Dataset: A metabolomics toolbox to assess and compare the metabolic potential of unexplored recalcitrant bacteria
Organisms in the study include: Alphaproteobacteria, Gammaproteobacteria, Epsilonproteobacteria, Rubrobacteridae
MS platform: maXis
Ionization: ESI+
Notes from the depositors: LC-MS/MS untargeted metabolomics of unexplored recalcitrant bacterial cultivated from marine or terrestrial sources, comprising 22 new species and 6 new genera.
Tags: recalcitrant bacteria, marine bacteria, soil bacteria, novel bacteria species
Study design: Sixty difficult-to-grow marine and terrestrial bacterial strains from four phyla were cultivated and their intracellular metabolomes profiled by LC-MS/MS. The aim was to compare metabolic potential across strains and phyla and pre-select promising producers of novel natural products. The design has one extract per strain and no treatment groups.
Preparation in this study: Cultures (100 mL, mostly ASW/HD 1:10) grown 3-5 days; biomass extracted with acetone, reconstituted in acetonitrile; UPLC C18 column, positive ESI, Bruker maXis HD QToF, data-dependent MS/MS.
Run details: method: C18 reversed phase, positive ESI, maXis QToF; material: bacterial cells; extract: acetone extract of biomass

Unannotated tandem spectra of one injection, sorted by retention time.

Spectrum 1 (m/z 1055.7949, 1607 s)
peaks:
  - [226.952, 11]
  - [771.523, 22]
  - [773.539, 20]
  - [774.543, 14]
  - [1055.795, 1000]

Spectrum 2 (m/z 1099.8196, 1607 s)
peaks:
  - [226.952, 32]
  - [815.551, 27]
  - [817.567, 22]
  - [818.567, 26]
  - [1099.820, 1000]

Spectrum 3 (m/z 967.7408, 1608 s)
peaks:
  - [90.977, 11]
  - [226.953, 10]
  - [967.742, 1000]

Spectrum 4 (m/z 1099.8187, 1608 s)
peaks:
  - [815.546, 26]
  - [817.567, 35]
  - [818.572, 23]
  - [1099.820, 1000]

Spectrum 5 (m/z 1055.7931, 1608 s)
peaks:
  - [771.524, 12]
  - [773.537, 14]
  - [1055.795, 1000]

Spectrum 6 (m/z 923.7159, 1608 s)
peaks:
  - [226.951, 35]
  - [923.716, 1000]

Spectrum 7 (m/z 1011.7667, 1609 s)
peaks:
  - [90.977, 15]
  - [1011.766, 1000]

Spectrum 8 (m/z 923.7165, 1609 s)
peaks:
  - [226.952, 21]
  - [923.716, 1000]

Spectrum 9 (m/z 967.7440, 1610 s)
peaks:
  - [90.977, 11]
  - [226.951, 15]
  - [967.741, 1000]

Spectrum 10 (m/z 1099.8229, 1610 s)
peaks:
  - [815.549, 45]
  - [817.564, 43]
  - [818.568, 21]
  - [1099.820, 1000]

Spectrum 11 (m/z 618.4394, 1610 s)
peaks:
  - [583.412, 46]
  - [583.920, 29]
  - [618.438, 1000]

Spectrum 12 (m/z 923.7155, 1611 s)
peaks:
  - [226.952, 24]
  - [923.717, 1000]

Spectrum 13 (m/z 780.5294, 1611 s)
peaks:
  - [309.280, 34]
  - [741.499, 19]
  - [745.509, 30]
  - [746.010, 20]
  - [778.050, 16]
  - [780.528, 1000]

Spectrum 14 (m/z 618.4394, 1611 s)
peaks:
  - [583.416, 49]
  - [583.921, 31]
  - [618.439, 1000]

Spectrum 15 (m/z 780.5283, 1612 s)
peaks:
  - [226.952, 11]
  - [265.963, 9]
  - [309.280, 55]
  - [310.283, 13]
  - [745.511, 11]
  - [780.529, 1000]

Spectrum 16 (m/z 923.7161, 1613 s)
peaks:
  - [90.977, 14]
  - [226.953, 18]
  - [923.715, 1000]

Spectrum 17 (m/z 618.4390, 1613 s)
peaks:
  - [583.417, 31]
  - [583.922, 26]
  - [584.422, 28]
  - [618.439, 1000]

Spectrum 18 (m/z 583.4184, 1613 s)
peaks:
  - [583.419, 1000]

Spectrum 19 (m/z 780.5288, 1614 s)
peaks:
  - [226.952, 6]
  - [309.279, 52]
  - [310.282, 15]
  - [741.501, 7]
  - [778.055, 7]
  - [778.553, 11]
  - [780.529, 1000]

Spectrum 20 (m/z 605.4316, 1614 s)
peaks:
  - [90.977, 47]
  - [129.988, 41]
  - [226.952, 66]
  - [265.963, 107]
  - [603.412, 22]
  - [605.430, 1000]

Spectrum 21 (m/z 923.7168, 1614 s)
peaks:
  - [90.976, 14]
  - [226.952, 21]
  - [923.717, 1000]

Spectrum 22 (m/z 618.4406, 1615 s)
peaks:
  - [583.419, 57]
  - [583.918, 36]
  - [618.439, 1000]

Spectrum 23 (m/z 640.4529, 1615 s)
peaks:
  - [605.431, 81]
  - [605.931, 49]
  - [640.453, 1000]

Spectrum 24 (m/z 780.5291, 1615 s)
peaks:
  - [309.280, 59]
  - [310.284, 12]
  - [778.051, 7]
  - [778.554, 8]
  - [780.530, 1000]

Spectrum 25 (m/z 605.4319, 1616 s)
peaks:
  - [90.977, 34]
  - [129.988, 19]
  - [226.952, 48]
  - [265.963, 81]
  - [603.410, 16]
  - [605.431, 1000]

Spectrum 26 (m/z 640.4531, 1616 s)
peaks:
  - [605.433, 57]
  - [605.935, 39]
  - [606.434, 18]
  - [640.452, 1000]

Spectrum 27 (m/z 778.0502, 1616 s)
peaks:
  - [69.070, 43]
  - [81.070, 42]
  - [83.085, 36]
  - [95.086, 47]
  - [97.102, 37]
  - [226.952, 51]
  - [309.279, 1000]
  - [310.283, 221]
  - [771.522, 36]
  - [778.052, 142]

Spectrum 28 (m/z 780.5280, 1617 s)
peaks:
  - [309.280, 66]
  - [310.282, 20]
  - [778.051, 6]
  - [778.553, 9]
  - [780.529, 1000]

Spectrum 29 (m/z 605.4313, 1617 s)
peaks:
  - [90.976, 19]
  - [226.952, 40]
  - [265.962, 55]
  - [605.431, 1000]

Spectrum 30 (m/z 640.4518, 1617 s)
peaks:
  - [605.430, 44]
  - [605.934, 28]
  - [640.452, 1000]
